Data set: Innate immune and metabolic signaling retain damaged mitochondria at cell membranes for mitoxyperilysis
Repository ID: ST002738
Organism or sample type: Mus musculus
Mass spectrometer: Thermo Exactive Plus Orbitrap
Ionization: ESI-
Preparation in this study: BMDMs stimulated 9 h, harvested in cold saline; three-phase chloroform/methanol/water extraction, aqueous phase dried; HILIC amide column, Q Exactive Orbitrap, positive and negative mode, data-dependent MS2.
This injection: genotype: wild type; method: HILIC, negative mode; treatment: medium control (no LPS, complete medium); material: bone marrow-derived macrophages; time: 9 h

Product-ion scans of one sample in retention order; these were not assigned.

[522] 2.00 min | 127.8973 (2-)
>20% | 127.8974
<5% | 55.7803	56.9316	60.3245	60.7281	60.9954	61.9722	67.2843	67.5427	69.1194	71.3619	72.7611	74.9404	77.2825	77.7741	89.6869	91.6327	98.6964	107.7734	119.1386	123.0455	138.6979

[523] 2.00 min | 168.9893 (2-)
>20% | 168.9895
5-20% | 56.4943	59.2163	59.8178	69.0319	81.5120	82.8686	93.4772	93.5624	93.6000	104.1302	121.1348	123.1375	124.1385	125.0971	128.3748	134.8651	136.6154	180.0021

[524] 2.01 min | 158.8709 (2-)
>20% | 123.9022
5-20% | 158.8711
<5% | 85.3626	91.6321	97.1660	103.5026	108.9725	116.9289	119.6852	147.6938	154.6471	161.0258

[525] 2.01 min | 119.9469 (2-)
>20% | 61.9879
5-20% | 79.9572
<5% | 50.4567	60.0627	71.1784	71.2015	76.4966	79.3995	81.9650	90.8214	98.4644	112.5533

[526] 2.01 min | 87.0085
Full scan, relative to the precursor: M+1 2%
>20% | 54.9087	57.0632	59.3737	62.3560	87.0087

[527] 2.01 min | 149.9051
>20% | 105.9549	114.9364
5-20% | 142.1697

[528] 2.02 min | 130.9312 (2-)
>20% | 130.9312
5-20% | 58.5132	58.8614	63.5993	67.8718	78.1286	79.8958	87.0450	97.6832	102.5953	107.2248	117.9360

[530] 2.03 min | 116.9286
>20% | 116.9286
5-20% | 99.9258

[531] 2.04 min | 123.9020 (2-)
>20% | 123.9022
<5% | 91.6326

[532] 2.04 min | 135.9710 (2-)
>20% | 135.9711
5-20% | 80.9650
<5% | 105.9604	109.9422

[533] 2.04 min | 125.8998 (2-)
>20% | 125.8999
<5% | 59.4505	65.9973	91.6323	94.9192	128.5875

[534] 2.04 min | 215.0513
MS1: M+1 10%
>20% | 215.0516
<5% | 56.8968	68.9368	169.8757	201.2074	202.1117

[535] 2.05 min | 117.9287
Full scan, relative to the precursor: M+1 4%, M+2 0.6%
>20% | 117.9288
5-20% | 100.9260
<5% | 69.0736	81.4008	83.6227	98.2769	103.1712

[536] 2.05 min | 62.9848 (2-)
>20% | 62.9849	62.9921

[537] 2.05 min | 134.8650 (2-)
>20% | 134.8655
<5% | 51.0598	55.9337	59.0961	59.3689	61.5189	64.9904	67.8433	69.4891	71.2021	72.8222	81.6308	85.6783	91.6315	99.8747	103.7494	106.5994	107.7358	151.1015

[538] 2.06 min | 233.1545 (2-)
>20% | 233.1549
5-20% | 108.0215	141.0018
<5% | 50.3185	59.6348	60.7192	62.6930	70.1344	71.7760	75.7791	77.0920	79.1315	83.6458	88.9375	97.1956	102.2322	120.1082	135.6143	143.3964	154.5509	188.9984	214.9150

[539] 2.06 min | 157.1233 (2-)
>20% | 157.1235
5-20% | 68.8972	84.1796	112.9229	119.8084	141.6086	151.9137	168.1964
<5% | 59.0134	68.9146	85.5735

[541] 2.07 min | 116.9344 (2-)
>20% | 99.9259

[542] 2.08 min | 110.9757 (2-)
>20% | 110.9759
5-20% | 79.9572
<5% | 50.8010	53.8882	56.5921	67.6356	80.9649	83.0032	107.2759	119.0976	127.8938

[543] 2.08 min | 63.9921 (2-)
>20% | 63.9921
<5% | 63.9620

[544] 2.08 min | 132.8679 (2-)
>20% | 132.8680
<5% | 52.4594	52.9193	60.3530	60.4441	62.4036	62.7350	77.5042	77.5744	91.6324	136.5333	150.4615

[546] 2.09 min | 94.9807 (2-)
>20% | 79.9571	94.9808
5-20% | 76.9697
<5% | 51.6213	58.3511	59.8379	63.9925	67.0298	67.9240	86.8389	91.0412	91.6311	91.6341	96.7876	99.2672	99.5820

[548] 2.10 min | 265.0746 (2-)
>20% | 59.0133	91.6323	96.9602
5-20% | 52.8082	52.8181	58.7561	66.7433	70.1631	74.2795	79.2220	90.6356	101.2121	133.2779	143.5686	147.6208	243.0275	285.6703

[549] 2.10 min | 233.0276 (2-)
>20% | 233.0280
5-20% | 108.0217	141.0018
<5% | 56.3352	58.2163	62.3880	79.7002	99.8644	106.5384	107.1963	107.3837	112.4870	115.2192	116.0026	131.5623	134.2514	155.9890	169.0661	209.0492	214.9147	248.9015

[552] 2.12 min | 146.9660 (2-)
>20% | 61.9879

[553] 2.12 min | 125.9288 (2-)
>20% | 125.9290
5-20% | 69.5340	91.3898	91.6328	106.3696

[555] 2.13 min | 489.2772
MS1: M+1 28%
>20% | 283.1106

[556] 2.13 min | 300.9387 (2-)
>20% | 300.9381
5-20% | 81.9529
<5% | 59.0132	82.3992	100.9514	135.1013	145.5810	157.7531	168.9900	176.6028	204.2386	269.7178	319.3098	324.1638

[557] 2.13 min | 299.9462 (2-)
>20% | 299.9463
<5% | 55.6894	79.9571	80.9568	91.6313	91.6340	98.9558	134.3305	165.5418	169.9935	186.3610	198.5214	297.2740

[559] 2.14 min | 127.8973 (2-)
>20% | 127.8975
5-20% | 91.6341
<5% | 51.4746	55.8324	68.2634	69.1797	76.6392	80.2398	91.6310	93.2757	115.5160	117.4468	123.9860	143.8909	145.1407	146.8360
